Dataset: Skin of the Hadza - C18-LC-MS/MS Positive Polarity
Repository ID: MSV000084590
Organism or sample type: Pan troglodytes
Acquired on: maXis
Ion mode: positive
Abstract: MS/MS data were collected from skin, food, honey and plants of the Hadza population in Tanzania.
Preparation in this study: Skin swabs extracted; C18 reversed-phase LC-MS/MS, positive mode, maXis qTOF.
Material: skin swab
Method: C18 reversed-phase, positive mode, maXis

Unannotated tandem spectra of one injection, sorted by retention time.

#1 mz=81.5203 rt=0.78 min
[79.0193,1.00] / [79.5184,0.34] / [79.3837,0.25] / [78.7314,0.18]

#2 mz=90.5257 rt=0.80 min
[88.0222,1.00] / [79.0157,0.59] / [89.0256,0.48]

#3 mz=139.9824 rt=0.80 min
[139.9818,1.00] / [116.9660,0.41] / [82.0261,0.37] / [98.9573,0.29] / [115.9675,0.24] / [121.9717,0.22] / [117.9615,0.16] / [120.9770,0.15] / [84.9610,0.12] / [99.9520,0.12] / [137.9876,0.11] / [102.9679,0.10] / [113.9637,0.10] / [122.9708,0.10] / [136.9898,0.09] / [80.9457,0.09]

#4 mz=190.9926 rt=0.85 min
[167.9769,1.00] / [121.9709,0.48] / [149.9633,0.47] / [166.9782,0.41] / [168.9770,0.38] / [150.0139,0.32] / [150.0601,0.30] / [160.0533,0.28] / [148.9693,0.27] / [105.9894,0.25] / [140.0006,0.25] / [91.0553,0.24] / [119.0483,0.24] / [117.0939,0.23] / [130.0934,0.23] / [119.0078,0.23] / [125.9848,0.22] / [157.0866,0.22]

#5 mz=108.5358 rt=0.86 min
[98.5112,1.00] / [96.0080,0.68] / [97.5139,0.57] / [99.5050,0.54] / [87.0053,0.52] / [89.5081,0.41] / [89.6756,0.30] / [89.6492,0.18] / [89.8376,0.12]

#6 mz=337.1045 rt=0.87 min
[337.1057,1.00] / [152.1008,0.16] / [281.0941,0.13] / [319.2977,0.13] / [109.0634,0.11] / [332.8280,0.10] / [235.9699,0.10] / [274.8755,0.10] / [301.8713,0.10] / [313.0651,0.10] / [223.9949,0.09] / [313.8782,0.09] / [197.9926,0.08] / [314.8970,0.08] / [290.9219,0.08] / [292.8955,0.08] / [335.0952,0.07] / [285.9315,0.07]

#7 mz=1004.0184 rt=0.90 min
[943.9929,1.00] / [944.9926,0.27] / [946.0106,0.22] / [769.4572,0.19] / [791.4516,0.19] / [86.0934,0.18] / [852.4718,0.17] / [655.7984,0.16] / [922.5449,0.16] / [806.7949,0.14] / [864.4251,0.14] / [605.8967,0.13] / [736.9420,0.13] / [798.7733,0.13] / [665.6514,0.13] / [775.8401,0.13] / [938.5684,0.12] / [938.6110,0.12]

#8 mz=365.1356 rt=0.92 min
[365.1334,1.00] / [325.3545,0.43] / [341.1877,0.40] / [321.8459,0.36] / [320.9513,0.35] / [246.0247,0.34] / [285.2624,0.34] / [296.8588,0.34] / [349.9148,0.32] / [256.8533,0.30] / [331.2154,0.29] / [348.3137,0.28] / [243.0494,0.24] / [266.8878,0.24] / [301.1389,0.22] / [116.0034,0.21] / [251.0932,0.20] / [321.9494,0.05]

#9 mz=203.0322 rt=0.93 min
[143.9939,1.00] / [162.1730,0.84] / [175.9936,0.84] / [145.0345,0.82] / [144.0760,0.81] / [142.9946,0.79] / [178.9973,0.78] / [150.9991,0.76] / [184.1787,0.76] / [97.9915,0.74] / [116.9497,0.74] / [181.0166,0.71] / [162.0085,0.69] / [198.1350,0.68] / [160.0431,0.60] / [184.1085,0.60] / [186.0234,0.47] / [184.9512,0.46]

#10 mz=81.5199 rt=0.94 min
[79.0187,1.00] / [81.5236,0.33]

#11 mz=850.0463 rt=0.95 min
[808.0034,1.00] / [850.0506,0.36] / [656.0086,0.20] / [808.9906,0.18] / [808.0811,0.18] / [411.9873,0.17] / [563.9700,0.16] / [703.4828,0.14] / [642.6591,0.13] / [543.9567,0.13] / [580.9614,0.13] / [607.6661,0.13] / [431.9448,0.12] / [810.0019,0.12] / [831.5378,0.12] / [297.9327,0.12] / [349.9826,0.12] / [318.9464,0.11]

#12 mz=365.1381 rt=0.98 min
[365.1349,1.00] / [272.9576,0.43] / [224.8948,0.36] / [197.9118,0.32] / [157.0271,0.26] / [233.0778,0.22] / [319.1063,0.21] / [342.1677,0.21] / [324.1516,0.20] / [357.2357,0.20] / [353.6560,0.19] / [217.8957,0.18] / [293.0048,0.12] / [291.0851,0.06] / [164.1391,0.03]

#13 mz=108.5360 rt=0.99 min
[95.0074,1.00] / [96.0120,0.88] / [98.0124,0.85] / [99.0118,0.83] / [78.1115,0.57] / [106.0366,0.29]

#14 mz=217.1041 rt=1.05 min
[194.9680,1.00] / [194.9434,0.96] / [175.9333,0.84] / [84.9609,0.78] / [169.9928,0.64] / [128.0915,0.62] / [151.0801,0.61] / [121.0665,0.56] / [204.0475,0.56] / [173.1098,0.55] / [186.9280,0.54] / [191.0111,0.52] / [159.9684,0.49] / [217.1037,0.44] / [165.0088,0.39] / [95.0889,0.35] / [180.9902,0.32] / [112.0192,0.31]

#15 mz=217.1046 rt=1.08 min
[217.1021,1.00] / [179.0030,0.54] / [203.9793,0.42] / [102.0739,0.40] / [158.0926,0.36] / [161.0007,0.32] / [204.0588,0.31] / [176.9402,0.30] / [170.1509,0.30] / [194.9480,0.26] / [175.0483,0.25] / [193.9424,0.25] / [135.9282,0.24] / [175.9940,0.24] / [189.9492,0.24] / [177.9750,0.24] / [116.0165,0.23] / [187.0720,0.23]

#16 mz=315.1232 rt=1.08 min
[149.0589,1.00] / [152.0322,0.39] / [105.0421,0.35] / [233.0715,0.33] / [246.8898,0.28] / [101.9856,0.28] / [119.0882,0.26] / [274.0786,0.26] / [233.0472,0.25] / [255.0313,0.24] / [238.8927,0.22] / [250.8701,0.22] / [244.0614,0.21] / [291.0340,0.20] / [150.0632,0.19] / [172.9581,0.17] / [289.0667,0.13] / [225.8826,0.11]

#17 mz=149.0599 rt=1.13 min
[88.0135,1.00] / [87.0407,0.63] / [132.0052,0.63] / [126.9958,0.43] / [112.9935,0.36] / [146.0999,0.05]

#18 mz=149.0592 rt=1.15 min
[132.0042,1.00] / [149.0605,0.47] / [138.0550,0.32] / [88.0787,0.27] / [106.0387,0.26] / [88.0078,0.22] / [134.9794,0.14]

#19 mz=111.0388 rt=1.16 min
[99.0118,1.00] / [88.0216,0.92] / [97.0269,0.54] / [96.0102,0.46] / [107.8914,0.42] / [87.0050,0.34] / [90.0073,0.21] / [90.9491,0.19] / [107.9244,0.17] / [99.9101,0.15] / [91.9282,0.03]

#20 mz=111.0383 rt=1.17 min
[88.0242,1.00] / [97.0277,0.54] / [99.0106,0.38] / [111.0384,0.21] / [109.0325,0.19] / [106.0365,0.19] / [79.0172,0.18] / [82.0629,0.18] / [96.0058,0.16] / [99.9775,0.15] / [101.0479,0.15] / [87.0032,0.14] / [105.0296,0.13] / [94.0254,0.12] / [100.0372,0.12] / [77.1026,0.11] / [79.0031,0.10] / [100.8501,0.06]

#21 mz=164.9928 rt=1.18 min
[124.0854,1.00] / [84.9589,0.60] / [139.9818,0.38] / [154.9781,0.38] / [141.9836,0.35] / [140.9856,0.31] / [137.9878,0.21]

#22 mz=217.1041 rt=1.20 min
[217.1064,1.00] / [194.9421,0.72] / [195.0518,0.63] / [186.9247,0.57] / [186.8079,0.55] / [125.9847,0.54] / [105.0292,0.53] / [155.1413,0.49] / [120.0772,0.47] / [182.9879,0.47] / [183.1009,0.46] / [81.0322,0.44] / [176.9337,0.44] / [143.9972,0.43] / [95.0828,0.41] / [215.0153,0.41] / [200.1128,0.38] / [191.0106,0.35]

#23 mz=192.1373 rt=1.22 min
[167.9763,1.00] / [192.1343,0.96] / [149.9635,0.33] / [150.9697,0.33] / [168.9837,0.32] / [139.9830,0.31] / [181.9861,0.24] / [142.9707,0.21] / [144.9818,0.20] / [120.0510,0.19] / [169.0216,0.18] / [140.9807,0.16] / [180.9763,0.16] / [100.0748,0.15] / [100.9898,0.15] / [131.0877,0.15] / [102.0556,0.15] / [158.0347,0.15]

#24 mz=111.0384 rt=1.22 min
[109.0278,1.00] / [97.0287,0.46] / [96.0098,0.42] / [100.0331,0.30] / [79.0189,0.29] / [88.0208,0.28] / [99.0096,0.26] / [99.1343,0.12] / [98.8909,0.10]

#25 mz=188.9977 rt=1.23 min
[139.9856,1.00] / [144.0038,0.88] / [165.9868,0.80] / [167.9771,0.74] / [125.9849,0.66] / [98.9780,0.60] / [159.1037,0.53] / [162.0116,0.53] / [149.9645,0.49] / [166.9832,0.39] / [130.0857,0.38] / [147.9678,0.35] / [148.9708,0.32] / [148.9368,0.26] / [140.0051,0.25]

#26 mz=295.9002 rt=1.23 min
[140.9996,1.00] / [246.9672,0.73] / [203.0513,0.66] / [294.2711,0.63] / [226.8786,0.60] / [182.9072,0.58] / [290.9213,0.58] / [234.8986,0.57] / [131.9701,0.56] / [290.8874,0.55] / [292.9323,0.51] / [218.9321,0.49] / [220.9253,0.49] / [207.9993,0.48] / [257.2500,0.48] / [275.2541,0.48] / [273.0452,0.47] / [244.8793,0.46]

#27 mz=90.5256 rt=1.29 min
[88.0231,1.00] / [79.0186,0.46] / [80.0138,0.22] / [90.5267,0.20] / [79.5166,0.16] / [81.5164,0.16]

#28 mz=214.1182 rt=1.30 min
[125.9858,1.00] / [120.9856,0.55] / [192.9500,0.50] / [162.0123,0.48] / [185.9914,0.47] / [172.9601,0.45] / [84.9572,0.38] / [168.9756,0.37] / [185.0246,0.37] / [149.9411,0.35] / [198.0459,0.32] / [167.9757,0.29] / [128.9615,0.28] / [143.9964,0.27] / [146.9929,0.26]

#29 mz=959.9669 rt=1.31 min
[959.9633,1.00] / [440.3575,0.50] / [826.5469,0.44] / [925.2009,0.40] / [520.5747,0.36] / [940.9729,0.36] / [802.0721,0.34] / [823.8055,0.33] / [737.6429,0.31] / [489.9475,0.30] / [862.7628,0.29] / [563.0692,0.27] / [796.8497,0.27] / [819.4572,0.27] / [865.8782,0.27] / [845.8525,0.27] / [333.8996,0.24] / [540.1524,0.24]

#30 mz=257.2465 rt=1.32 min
[257.2479,1.00] / [167.1432,0.51] / [239.1543,0.47] / [155.1766,0.45] / [234.0594,0.40] / [239.0682,0.40] / [168.9577,0.39] / [159.1496,0.35] / [235.0734,0.35] / [247.0902,0.34] / [114.0549,0.33] / [160.9732,0.33] / [133.0807,0.28] / [196.9620,0.27] / [215.9456,0.27] / [170.9717,0.26] / [182.8999,0.25] / [216.0567,0.25]

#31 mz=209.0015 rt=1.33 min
[185.9964,1.00] / [194.1318,0.66] / [144.9630,0.57] / [167.9800,0.56] / [110.0646,0.50] / [169.9792,0.50] / [163.1168,0.46] / [166.0270,0.44] / [125.9897,0.44] / [143.9977,0.37] / [148.9884,0.35] / [186.9799,0.35] / [124.0866,0.28] / [126.9489,0.20] / [135.0420,0.17] / [187.9980,0.14] / [191.1433,0.07]

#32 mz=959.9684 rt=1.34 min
[959.9688,1.00] / [729.2592,0.47] / [116.9222,0.46] / [628.7842,0.39] / [708.3432,0.37] / [337.0932,0.35] / [692.0032,0.35] / [713.9527,0.33] / [812.7322,0.32] / [194.9387,0.31] / [837.6671,0.30] / [806.7905,0.29] / [573.8483,0.27] / [747.9489,0.26] / [628.3306,0.25] / [532.7430,0.23] / [897.7106,0.23] / [235.9765,0.20]

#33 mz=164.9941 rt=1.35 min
[119.9753,1.00] / [107.0609,0.81] / [129.9752,0.71] / [149.0806,0.71] / [124.0869,0.70] / [122.0530,0.66] / [137.1108,0.65] / [84.9573,0.63] / [141.0403,0.63] / [144.0001,0.62] / [121.0272,0.59] / [116.9480,0.56] / [136.9525,0.53] / [141.9761,0.52] / [115.9996,0.51] / [140.9850,0.44] / [125.9830,0.42] / [131.0654,0.42]

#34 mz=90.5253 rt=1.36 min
[79.0174,1.00] / [88.0223,0.84] / [90.5287,0.48] / [75.0254,0.41]

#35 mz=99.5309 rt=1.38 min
[87.0091,1.00] / [80.0155,0.76] / [97.0279,0.69] / [88.0237,0.62] / [97.9917,0.61] / [95.9945,0.58] / [79.0232,0.57]

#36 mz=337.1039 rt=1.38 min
[337.1077,1.00] / [319.2764,0.23] / [119.0904,0.18] / [259.9058,0.15] / [226.8910,0.14] / [215.8897,0.13] / [275.9281,0.13] / [188.0304,0.13] / [234.8596,0.13] / [234.9022,0.12] / [313.9346,0.12] / [335.1498,0.11] / [233.9221,0.11] / [272.8718,0.09] / [243.8998,0.09] / [270.8786,0.08] / [247.1084,0.06] / [314.1460,0.04]

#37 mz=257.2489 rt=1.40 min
[257.2527,1.00] / [239.1444,0.85] / [222.1776,0.62] / [84.9608,0.56] / [137.0942,0.56] / [162.0037,0.55] / [198.9197,0.55] / [233.0441,0.51] / [133.0823,0.47] / [188.0331,0.47] / [198.0038,0.41] / [97.9917,0.40] / [216.0533,0.34] / [194.9134,0.33] / [199.0235,0.26] / [235.0241,0.21] / [136.8639,0.14] / [239.2461,0.11]

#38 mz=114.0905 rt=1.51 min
[114.0899,1.00] / [95.9301,0.14] / [79.0509,0.12]

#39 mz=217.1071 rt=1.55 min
[217.1054,1.00] / [176.9334,0.40] / [194.9466,0.33] / [192.9425,0.32] / [115.9803,0.29] / [157.0845,0.28] / [176.9054,0.27] / [194.8805,0.26] / [212.9585,0.25] / [191.0059,0.23] / [197.0095,0.23] / [185.9347,0.23] / [148.9545,0.20] / [211.9529,0.20] / [162.0040,0.14] / [165.9835,0.14] / [207.1065,0.07] / [177.0376,0.04]

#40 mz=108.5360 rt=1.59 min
[87.0013,1.00] / [86.0069,0.48] / [106.0347,0.40] / [107.0238,0.38] / [96.0121,0.38] / [98.8617,0.12]

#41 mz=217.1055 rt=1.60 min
[217.1027,1.00] / [194.9451,0.60] / [171.9505,0.41] / [131.9774,0.40] / [195.9392,0.37] / [125.9850,0.36] / [205.1055,0.36] / [161.0917,0.35] / [105.0309,0.34] / [175.9546,0.32] / [190.0124,0.29] / [197.0122,0.29] / [201.0343,0.26] / [176.9291,0.26] / [158.0753,0.24] / [166.9427,0.22] / [192.9451,0.22] / [192.9976,0.21]

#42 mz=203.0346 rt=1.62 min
[143.9950,1.00] / [180.0156,0.55] / [97.9919,0.42] / [161.9444,0.41] / [176.9292,0.38] / [134.1034,0.37] / [163.9432,0.37] / [160.9833,0.36] / [130.0841,0.36] / [162.0080,0.36] / [117.9824,0.35] / [119.9666,0.35] / [178.9821,0.35] / [164.9375,0.34] / [183.9933,0.34] / [85.9628,0.32] / [87.0390,0.31] / [162.0446,0.29]

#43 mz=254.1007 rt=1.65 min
[172.1021,1.00] / [173.0998,0.81] / [239.1503,0.72] / [220.2178,0.69] / [195.1000,0.65] / [212.9412,0.65] / [158.9240,0.63] / [254.1038,0.57] / [157.9930,0.53] / [189.9990,0.52] / [209.0627,0.52] / [237.1388,0.52] / [192.1839,0.47] / [233.0326,0.47] / [195.1499,0.45] / [235.9279,0.44] / [194.0683,0.40] / [84.9574,0.39]

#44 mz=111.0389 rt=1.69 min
[88.0231,1.00] / [97.0283,0.85] / [96.0102,0.64] / [87.0023,0.61] / [99.0150,0.47] / [97.0102,0.43] / [95.9810,0.40] / [91.0327,0.37] / [105.0156,0.33] / [102.0319,0.29] / [100.0096,0.26] / [111.0387,0.24] / [79.0174,0.23] / [98.9724,0.12] / [99.8903,0.11] / [96.0901,0.08]

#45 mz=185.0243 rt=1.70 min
[143.9966,1.00] / [125.9846,0.83] / [135.9909,0.63] / [161.9761,0.56] / [160.9691,0.51] / [117.9779,0.48] / [180.0154,0.47] / [84.9609,0.46] / [151.0778,0.46] / [159.9657,0.46] / [167.1097,0.46] / [149.9606,0.45] / [105.9754,0.44] / [181.9541,0.43] / [159.9984,0.42] / [160.9908,0.42] / [163.1117,0.40] / [126.0387,0.36]

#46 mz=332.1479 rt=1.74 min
[149.0594,1.00] / [105.0368,0.62] / [222.8747,0.58] / [248.0001,0.57] / [268.8897,0.52] / [293.9481,0.51] / [242.9477,0.47] / [262.9276,0.44] / [211.0591,0.42] / [205.1880,0.41] / [243.8813,0.41] / [178.8754,0.39] / [273.0986,0.38] / [248.8901,0.37] / [237.9533,0.36] / [275.8721,0.32] / [324.8641,0.26] / [329.8282,0.23]

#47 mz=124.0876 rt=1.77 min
[124.0841,1.00] / [90.0226,0.56] / [100.0315,0.51] / [106.9437,0.41]

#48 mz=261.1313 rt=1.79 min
[261.1320,1.00] / [216.8965,0.34] / [113.0719,0.30] / [119.0495,0.30] / [203.0332,0.29] / [143.9966,0.28] / [174.9909,0.26] / [182.9109,0.26] / [162.0064,0.24] / [212.0399,0.23] / [186.1138,0.21] / [195.9424,0.21] / [177.9808,0.19] / [204.9294,0.16] / [222.0035,0.14] / [218.9980,0.12] / [131.9640,0.10] / [160.9885,0.05]

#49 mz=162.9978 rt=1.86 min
[139.9814,1.00] / [149.0686,0.25] / [151.0780,0.15] / [121.9716,0.13] / [125.9853,0.12] / [144.9920,0.12] / [146.0305,0.10] / [149.9765,0.10] / [122.9708,0.10] / [150.9680,0.06] / [140.1564,0.05]

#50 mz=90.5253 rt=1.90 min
[88.0224,1.00] / [79.0174,0.70] / [87.0017,0.35] / [88.0042,0.29] / [88.9392,0.11]

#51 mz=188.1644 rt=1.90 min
[165.9827,1.00] / [166.9837,0.51] / [188.1672,0.47] / [106.0900,0.33] / [147.9670,0.33] / [157.0146,0.33] / [149.9727,0.32] / [159.9706,0.32] / [170.9767,0.31] / [104.9809,0.29] / [142.1237,0.28] / [170.9559,0.26] / [97.0905,0.26] / [178.0812,0.26] / [108.0567,0.24] / [129.9796,0.24] / [120.9746,0.10] / [125.9851,0.05]

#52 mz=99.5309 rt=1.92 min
[88.0222,1.00] / [97.0284,0.84] / [89.9961,0.60] / [98.0232,0.55] / [98.0094,0.49] / [96.0101,0.41] / [93.0564,0.21] / [88.0806,0.14] / [88.0489,0.07]

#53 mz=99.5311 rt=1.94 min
[88.0210,1.00] / [97.0283,0.92] / [96.0102,0.76] / [87.0018,0.56] / [77.9957,0.49]

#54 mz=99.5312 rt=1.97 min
[88.0242,1.00] / [79.0175,0.53] / [87.0057,0.53] / [97.0322,0.53] / [90.0075,0.45] / [96.0103,0.39] / [80.9914,0.36] / [97.8856,0.30] / [81.0040,0.19] / [92.0429,0.04]

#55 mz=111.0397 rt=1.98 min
[88.0233,1.00] / [87.0055,0.67] / [97.0290,0.49] / [96.0112,0.34] / [98.0214,0.33] / [90.0056,0.27] / [99.0125,0.26] / [100.0315,0.24] / [79.0173,0.24] / [93.0681,0.16] / [96.0765,0.05]

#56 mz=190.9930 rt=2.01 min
[167.9772,1.00] / [130.0865,0.22] / [168.9772,0.20] / [105.9712,0.17] / [108.9369,0.16] / [149.9403,0.14] / [178.1024,0.13] / [126.9353,0.12] / [125.9873,0.12] / [146.0423,0.12] / [162.0114,0.11] / [126.9510,0.11] / [180.0126,0.11] / [169.9793,0.10] / [190.9944,0.10] / [119.0481,0.10] / [149.9652,0.10] / [166.9996,0.10]

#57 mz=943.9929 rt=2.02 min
[943.9889,1.00] / [853.3156,0.27] / [572.3295,0.25] / [838.2534,0.22] / [825.2831,0.21] / [339.2097,0.19] / [923.0180,0.19] / [606.7891,0.18] / [661.7038,0.18] / [831.4689,0.18] / [689.6040,0.16] / [426.9019,0.16] / [781.5285,0.15] / [173.0759,0.15] / [511.0601,0.15] / [706.4495,0.15] / [488.7638,0.14] / [719.0876,0.14]

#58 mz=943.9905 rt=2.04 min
[943.9869,1.00] / [742.0970,0.28] / [254.1016,0.24] / [867.6144,0.23] / [472.8643,0.21] / [612.0545,0.21] / [434.0996,0.21] / [656.5322,0.20] / [814.7607,0.20] / [411.8212,0.19] / [923.0468,0.18] / [766.8513,0.18] / [597.7616,0.17] / [321.9675,0.16] / [412.4670,0.16] / [167.0297,0.14] / [247.9278,0.14] / [802.6669,0.14]

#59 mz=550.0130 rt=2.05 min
[518.9914,1.00] / [526.9867,0.92] / [454.3548,0.62] / [115.9736,0.60] / [527.9843,0.60] / [442.9593,0.55] / [251.0020,0.54] / [499.1425,0.53] / [536.9904,0.53] / [470.5067,0.51] / [273.8907,0.50] / [344.0526,0.50] / [247.9215,0.50] / [162.9996,0.49] / [95.0112,0.46] / [526.0037,0.45] / [482.4148,0.44] / [411.8777,0.42]

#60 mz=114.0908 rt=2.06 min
[114.0906,1.00] / [90.9492,0.13]

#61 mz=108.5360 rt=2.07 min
[98.0232,1.00] / [86.0031,0.92] / [97.0277,0.85] / [86.9572,0.49] / [88.0228,0.25] / [99.1306,0.22] / [105.1011,0.18] / [107.0217,0.18]

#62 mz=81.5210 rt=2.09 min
[79.0171,1.00]

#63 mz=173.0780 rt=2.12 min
[173.0781,1.00] / [104.0096,0.48] / [144.9609,0.39] / [143.9930,0.37] / [150.0181,0.34] / [113.9382,0.31] / [97.9683,0.30] / [116.9674,0.30] / [92.9013,0.27] / [160.9380,0.17] / [162.0041,0.15] / [123.1362,0.04]

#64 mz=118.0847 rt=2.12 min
[118.0875,1.00] / [97.0299,0.41] / [105.0198,0.31]

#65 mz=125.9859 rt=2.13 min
[113.0329,1.00] / [109.0306,0.95] / [125.9858,0.88] / [102.9691,0.82] / [84.9575,0.63] / [85.0565,0.23]

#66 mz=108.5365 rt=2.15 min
[97.0266,1.00] / [87.0057,0.71] / [86.0053,0.68] / [76.9965,0.67] / [97.9901,0.65] / [106.0309,0.59] / [96.0065,0.52] / [98.8560,0.25] / [100.8846,0.07]

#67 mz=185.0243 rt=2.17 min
[125.9877,1.00] / [163.1147,0.77] / [84.9601,0.57] / [142.0578,0.55] / [168.9658,0.50] / [173.9853,0.48] / [99.9725,0.45] / [100.9765,0.44] / [145.9547,0.40] / [160.9761,0.38] / [161.9715,0.38] / [127.0074,0.36] / [174.9806,0.35] / [147.9882,0.33] / [143.9599,0.32] / [172.9823,0.31] / [143.9954,0.30] / [116.9848,0.29]

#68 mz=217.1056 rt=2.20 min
[217.1061,1.00] / [203.9944,0.47] / [156.1072,0.46] / [199.1731,0.40] / [105.0322,0.40] / [175.9657,0.40] / [197.0184,0.40] / [184.0963,0.38] / [194.9365,0.37] / [195.0559,0.34] / [171.8208,0.33] / [160.9926,0.32] / [130.9635,0.27] / [95.0874,0.27] / [198.9880,0.24] / [212.9475,0.08] / [180.0107,0.07]

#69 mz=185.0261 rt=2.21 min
[97.9915,1.00] / [143.9978,0.75] / [162.0055,0.73] / [98.9744,0.71] / [116.9870,0.63] / [125.9837,0.63] / [102.9501,0.57] / [116.9698,0.56] / [139.1066,0.56] / [137.9623,0.55] / [159.9838,0.52] / [163.1122,0.51] / [141.9561,0.47] / [143.9561,0.45] / [155.9806,0.41] / [180.0228,0.41] / [97.9708,0.40] / [134.0094,0.39]

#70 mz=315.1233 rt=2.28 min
[149.0604,1.00] / [102.9702,0.34] / [291.0378,0.29] / [254.0268,0.28] / [291.9754,0.25] / [313.1997,0.23] / [254.1124,0.22] / [313.1051,0.22] / [150.0585,0.20] / [216.8733,0.20] / [174.0325,0.20] / [294.0003,0.19] / [237.8806,0.17] / [213.0460,0.09] / [212.0836,0.04]

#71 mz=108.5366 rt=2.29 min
[87.0051,1.00] / [106.0330,0.78] / [96.0105,0.72] / [93.0568,0.64] / [99.9641,0.25] / [101.1004,0.17]

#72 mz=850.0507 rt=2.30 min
[808.0121,1.00] / [850.0520,0.55] / [675.9915,0.40] / [266.0650,0.34] / [652.8473,0.31] / [712.4041,0.30] / [735.9446,0.30] / [87.0447,0.29] / [228.9145,0.29] / [332.0573,0.29] / [736.8079,0.28] / [340.9268,0.28] / [808.9847,0.28] / [699.5779,0.27] / [571.8369,0.26] / [337.0101,0.26] / [431.9421,0.25] / [704.0759,0.25]

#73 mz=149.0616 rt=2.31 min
[132.0045,1.00] / [149.0623,0.92] / [118.0107,0.79] / [88.0362,0.70] / [102.0080,0.67] / [128.0177,0.54] / [88.9564,0.53] / [130.0072,0.47] / [139.9849,0.44] / [128.9868,0.39] / [113.1355,0.06]

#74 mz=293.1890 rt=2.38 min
[226.9544,1.00] / [197.9571,0.81] / [190.0924,0.80] / [293.1860,0.66] / [291.1470,0.54] / [102.0884,0.51] / [235.0525,0.51] / [257.9553,0.47] / [245.9669,0.46] / [155.9035,0.44] / [232.9722,0.43] / [256.9441,0.43] / [270.9812,0.41] / [212.0083,0.38] / [207.0040,0.37] / [228.1210,0.37] / [269.0569,0.37] / [270.9190,0.35]
